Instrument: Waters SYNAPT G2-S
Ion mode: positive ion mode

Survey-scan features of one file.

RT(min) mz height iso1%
9.61 244.636 2.2e2 -
9.63 333.141 2.4e2 -
9.64 446.258 3.7e2 -
9.64 327.196 3.4e2 -
9.70 148.009 2.1e2 -
9.70 365.203 3.7e2 -
9.71 446.256 3.0e2 -
9.71 448.244 2.8e2 -
9.71 341.088 2.2e2 -
9.71 69.032 2.2e2 -
9.71 170.126 3.5e2 -
9.71 446.260 2.9e2 -
9.72 189.053 3.6e2 -
9.72 325.207 2.3e2 -
9.73 359.156 2.7e2 -
9.73 189.055 3.3e2 -
9.74 315.131 2.3e2 -
9.75 361.173 2.3e2 -
9.75 365.201 3.4e2 -
9.78 391.193 2.3e2 -
9.79 422.225 2.1e2 -
9.80 333.140 3.0e2 24
9.82 189.054 2.9e2 -
9.82 194.113 2.5e2 -
9.84 230.048 3.5e2 -
9.84 274.176 2.1e2 -
9.84 448.241 2.3e2 -
9.85 355.120 2.4e2 -
9.85 355.123 2.8e2 -
9.86 492.271 2.1e2 -
9.88 448.242 4.3e2 -
9.88 59.060 2.3e2 -
9.88 477.251 2.2e2 -
9.89 446.258 3.6e2 -
9.89 171.110 3.0e2 -
9.89 365.200 2.5e2 -
9.91 298.103 2.2e2 -
9.91 274.172 2.2e2 -
9.91 230.049 2.2e2 -
9.92 421.224 3.1e2 -
9.92 365.202 2.7e2 -
9.92 258.108 2.0e2 -
9.93 59.060 2.2e2 -
9.94 189.056 2.5e2 -
9.95 230.047 2.2e2 -
9.95 448.248 2.8e2 -
9.97 59.059 2.5e2 -
9.97 491.263 3.2e2 -
9.99 230.051 2.2e2 -
10.00 446.261 3.3e2 -
10.00 333.140 2.9e2 -
10.03 448.244 2.7e2 -
10.05 171.109 2.1e2 -
10.06 111.090 3.8e2 -
10.06 448.244 2.5e2 -
10.06 365.202 2.2e2 -
10.10 421.228 3.9e2 -
10.11 359.155 2.1e2 -
10.12 333.143 2.1e2 -
10.13 170.125 2.2e2 -
10.14 421.223 2.5e2 -
10.14 448.242 2.3e2 -
10.15 446.252 2.6e2 -
10.17 365.206 2.2e2 -
10.21 447.251 3.3e2 -
10.21 333.139 2.4e2 -
10.21 448.245 2.3e2 -
10.22 189.054 2.9e2 -
10.22 69.032 2.2e2 -
10.23 170.125 2.5e2 -
10.23 347.156 3.2e2 -
10.23 171.110 2.3e2 -
10.24 333.142 3.0e2 -
10.24 171.146 2.3e2 -
10.24 421.229 4.2e2 -
10.25 448.236 2.4e2 -
10.26 125.104 2.2e2 -
10.27 189.054 3.0e2 -
10.27 355.122 2.9e2 -
10.27 359.160 2.2e2 -
10.28 333.141 2.6e2 -
10.28 361.173 2.1e2 -
10.28 111.090 3.3e2 -
10.29 315.128 2.1e2 -
10.30 448.242 2.7e2 -
10.33 69.032 2.3e2 -
10.33 446.251 2.2e2 -
10.34 365.202 4.0e2 -
10.35 448.248 2.3e2 -
10.35 333.140 2.1e2 -
10.36 503.273 2.0e2 -
10.37 359.156 2.5e2 -
10.37 171.109 2.7e2 -
10.38 111.090 3.3e2 -
10.38 355.124 2.8e2 -
10.39 477.254 2.6e2 -
10.40 194.115 2.2e2 -
10.42 274.175 2.3e2 -
10.44 491.271 3.7e2 -
10.47 355.120 2.2e2 -
10.48 448.243 3.1e2 -
10.48 111.090 2.6e2 -
10.48 477.252 2.0e2 -
10.48 325.205 2.8e2 -
10.52 189.053 3.2e2 -
10.53 171.109 2.5e2 -
10.54 274.173 2.1e2 -
10.54 492.270 2.2e2 -
10.54 244.637 2.1e2 -
10.55 347.155 2.4e2 -
10.55 361.172 2.2e2 -
10.55 359.156 2.5e2 -
10.55 477.253 2.1e2 -
10.56 171.109 3.1e2 -
10.56 333.144 2.5e2 -
10.56 170.123 2.1e2 -
10.56 244.639 2.1e2 -
10.57 365.202 3.8e2 -
10.57 111.090 2.7e2 -
10.57 274.174 2.1e2 -
10.58 170.126 2.5e2 -
10.58 448.243 3.5e2 -
10.59 448.246 2.8e2 -
10.59 422.231 2.3e2 -
10.59 477.254 2.2e2 -
10.61 446.263 2.8e2 -
10.64 477.248 2.2e2 -
10.65 170.125 2.8e2 -
10.65 422.230 2.5e2 -
10.65 447.262 2.4e2 -
10.66 111.090 2.9e2 -
10.67 492.272 2.9e2 -
10.67 69.033 2.0e2 -
10.67 189.054 2.8e2 -
10.67 347.155 2.6e2 -
10.67 59.060 2.1e2 -
10.68 171.146 2.1e2 -
10.69 422.225 2.2e2 -
10.69 503.279 2.1e2 -
10.73 170.125 2.7e2 -
10.73 359.156 2.8e2 -
10.75 171.109 3.1e2 -
10.75 256.096 2.1e2 -
10.75 333.138 2.4e2 -
10.76 69.033 2.4e2 -
10.78 325.204 2.5e2 -
10.79 171.109 2.4e2 -
10.79 189.054 3.0e2 -
10.79 298.103 2.9e2 -
10.80 274.173 2.6e2 -
10.80 258.108 2.2e2 -
10.80 503.280 2.7e2 -
10.80 422.228 2.3e2 -
10.81 325.205 2.2e2 -
10.82 98.974 2.2e2 -
10.83 365.206 2.9e2 -
10.86 477.253 3.2e2 -
10.86 361.171 2.5e2 -
10.87 359.155 3.1e2 20
10.87 503.279 2.0e2 -
10.87 347.156 2.2e2 -
10.88 258.111 2.4e2 -
10.88 189.055 2.3e2 -
10.91 171.110 2.7e2 -
10.91 325.204 3.1e2 -
10.92 189.055 2.1e2 -
10.92 292.132 2.6e2 -
10.93 477.253 3.5e2 -
10.93 331.209 2.2e2 -
10.93 503.279 2.2e2 -
10.94 125.105 2.1e2 -
10.94 347.156 2.2e2 -
10.94 463.239 2.1e2 -
10.95 111.090 3.2e2 -
10.95 448.237 3.1e2 -
10.95 359.155 3.0e2 -
10.96 170.126 2.9e2 -
10.96 492.276 2.3e2 48
10.96 325.207 2.7e2 23
10.97 325.153 2.2e2 -
10.97 359.158 2.1e2 -
10.98 432.242 2.1e2 -
10.98 492.269 3.3e2 -
10.99 447.264 2.0e2 -
10.99 244.638 2.6e2 -
11.00 189.055 2.2e2 -
11.00 477.249 2.3e2 -
11.01 292.133 2.9e2 -
11.01 388.172 2.1e2 -
11.02 422.234 2.3e2 -
11.02 347.156 3.0e2 -
11.03 446.265 2.4e2 -
11.04 216.065 2.3e2 -
11.07 463.236 2.2e2 -
11.09 347.154 2.5e2 -
11.10 503.280 2.3e2 -
11.10 447.264 2.3e2 -
11.11 347.159 2.1e2 -
11.12 343.124 2.1e2 -
11.13 189.055 2.0e2 -
11.13 171.146 2.8e2 -
11.14 170.125 2.8e2 -
11.14 529.291 2.1e2 -
11.14 111.090 2.9e2 -
11.14 171.110 2.3e2 -
11.15 422.231 2.5e2 -
11.15 492.272 2.8e2 -
11.16 503.278 2.7e2 -
11.17 347.156 3.0e2 -
11.17 147.010 3.8e2 -
11.18 170.124 2.1e2 -
11.19 359.156 2.3e2 -
11.19 274.174 3.8e2 -
11.19 258.114 2.4e2 -
11.20 422.228 2.5e2 -
11.20 268.173 2.1e2 -
11.21 492.266 2.8e2 -
11.22 325.206 2.0e2 -
11.23 448.248 3.4e2 -
11.23 292.133 3.2e2 -
11.23 463.232 2.1e2 41
11.23 171.146 2.9e2 -
11.23 274.174 2.7e2 18
11.23 296.084 2.0e2 -
11.23 477.251 3.7e2 -
11.23 503.277 2.6e2 34
11.23 258.109 2.2e2 -
11.24 171.110 2.6e2 -
11.24 365.207 2.6e2 -
11.24 244.638 3.3e2 -
11.24 238.636 2.1e2 -
11.26 359.158 3.0e2 -
11.26 331.206 2.3e2 -
11.28 258.110 2.2e2 -
11.29 359.155 2.2e2 -
11.30 298.104 2.1e2 -
11.30 331.207 2.1e2 -
11.30 447.262 2.5e2 -
11.31 347.154 2.2e2 -
11.31 325.207 3.4e2 -
11.32 170.126 2.4e2 -
11.33 111.090 2.9e2 -
11.33 463.237 2.3e2 -
11.34 359.154 3.4e2 -
11.34 274.174 3.3e2 -
11.35 351.718 2.3e2 -
11.36 365.203 3.8e2 -
11.36 292.134 2.9e2 -
11.36 325.205 3.4e2 -
11.37 503.274 3.2e2 -
11.37 244.636 2.3e2 -
11.39 361.171 2.2e2 -
11.41 419.223 2.2e2 -
11.42 331.210 2.4e2 -
11.43 448.257 3.0e2 -
11.44 432.197 2.3e2 -
11.45 229.048 3.7e2 -
11.45 359.159 2.1e2 -
11.45 331.206 2.1e2 -
11.46 362.154 2.4e2 -
11.46 492.271 3.9e2 -
11.46 503.268 2.0e2 -
11.47 292.136 3.2e2 -
11.47 448.254 2.3e2 -
11.47 216.063 2.0e2 -
11.47 415.245 4.2e2 -
11.47 111.090 2.7e2 -
11.47 361.178 2.2e2 -
11.47 296.086 2.1e2 -
11.50 306.131 2.1e2 -
11.51 444.244 2.2e2 -
11.51 359.094 2.2e2 -
11.52 274.174 3.3e2 -
11.52 361.172 3.1e2 -
11.52 292.132 3.3e2 -
11.52 359.158 2.4e2 -
11.52 477.252 4.1e2 -
11.52 170.124 3.1e2 -
11.53 216.065 2.4e2 -
11.53 503.281 2.9e2 -
11.54 447.262 3.0e2 -
11.55 325.205 3.1e2 -
11.55 359.154 2.6e2 -
11.55 147.008 3.8e2 -
11.57 529.291 2.2e2 -
11.57 448.252 2.4e2 -
11.57 463.236 2.9e2 -
11.58 274.176 3.0e2 -
11.58 634.303 2.3e2 -
11.59 268.173 2.5e2 -
11.59 449.247 2.5e2 -
11.59 171.110 2.1e2 -
11.59 361.175 2.1e2 -
11.59 175.623 3.0e2 -
11.60 361.171 3.2e2 -
11.60 359.157 2.6e2 -
11.60 503.276 3.5e2 -
11.60 388.171 3.4e2 -
11.60 477.253 4.2e2 -
11.61 333.141 2.1e2 -
11.61 229.045 3.7e2 -
11.61 347.156 3.6e2 -
11.61 244.640 3.1e2 -
11.61 388.167 2.0e2 -
11.62 216.064 3.0e2 -
11.64 503.277 2.9e2 -
11.64 477.248 3.8e2 -
11.65 274.174 3.6e2 -
11.66 244.638 2.4e2 -
11.68 489.251 2.0e2 -
11.68 331.208 2.1e2 -
11.68 325.210 2.1e2 -
11.68 463.236 3.2e2 -
11.68 189.054 2.5e2 -
11.68 365.204 2.4e2 -
11.68 387.186 2.2e2 -
11.69 229.047 2.5e2 -
11.69 98.974 2.0e2 -
11.69 111.090 2.3e2 -
11.72 422.226 2.2e2 -
11.72 292.133 3.8e2 -
11.72 503.280 3.4e2 -
11.73 331.205 2.8e2 36
11.73 447.262 2.3e2 -
11.74 229.045 2.9e2 -
11.74 308.703 2.8e2 -
11.74 477.257 2.5e2 -
11.75 298.103 2.3e2 -
11.76 229.047 3.6e2 -
11.76 331.209 2.9e2 -
11.77 244.637 2.9e2 -
11.77 503.268 2.3e2 -
11.77 361.168 2.0e2 -
11.77 347.159 3.1e2 -
11.77 325.207 2.9e2 -
11.77 419.221 2.3e2 -
11.77 514.284 2.2e2 -
11.78 170.125 2.6e2 -
11.78 268.172 2.6e2 -
11.78 374.223 2.3e2 -
11.78 444.243 2.1e2 -
11.79 387.187 2.6e2 -
11.79 388.174 2.2e2 -
11.79 449.245 2.1e2 -
11.80 59.060 2.1e2 -
11.80 296.086 2.2e2 -
11.81 447.261 3.8e2 -
11.81 365.200 2.5e2 -
11.81 98.974 2.4e2 -
11.81 383.155 2.1e2 -
11.81 432.197 3.2e2 -
11.82 529.293 2.8e2 -
11.82 361.175 2.0e2 -
11.82 359.155 2.3e2 -
11.82 477.249 3.3e2 -
11.82 432.191 2.1e2 -
11.82 347.153 2.7e2 -
11.84 433.228 2.4e2 -
11.84 325.204 3.4e2 -
11.85 59.060 2.3e2 -
11.85 388.170 2.9e2 -
11.85 98.974 3.0e2 -
11.85 558.310 2.4e2 -
11.86 171.109 2.1e2 -
11.87 529.296 2.4e2 -
11.87 298.102 2.6e2 -
11.87 421.228 2.8e2 -
11.88 503.277 4.1e2 -
11.88 634.305 2.3e2 -
11.88 331.207 3.7e2 -
11.88 111.091 2.2e2 -
11.89 529.293 2.4e2 35
11.89 274.674 2.2e2 -
11.89 244.638 3.6e2 -
11.89 489.254 2.4e2 -
11.89 170.126 3.5e2 -
11.90 477.247 4.1e2 -
11.90 432.193 2.4e2 -
11.90 444.242 2.4e2 -
11.91 449.240 2.7e2 -
11.94 529.294 3.3e2 -
11.94 359.155 2.9e2 -
11.95 59.060 2.2e2 -
11.95 478.253 2.0e2 -
11.95 205.159 2.3e2 -
11.96 514.286 2.9e2 -
11.96 274.172 3.8e2 -
11.97 361.171 2.6e2 -
11.97 258.110 3.4e2 -
11.97 298.101 2.3e2 -
11.98 387.186 2.3e2 -
11.99 432.243 2.4e2 -
11.99 245.140 2.1e2 -
12.00 189.054 2.1e2 -
12.00 432.195 3.7e2 -
12.00 489.251 2.9e2 -
12.00 459.270 2.5e2 -
12.00 388.171 3.5e2 -
12.00 448.253 3.6e2 -
12.01 331.206 3.8e2 -
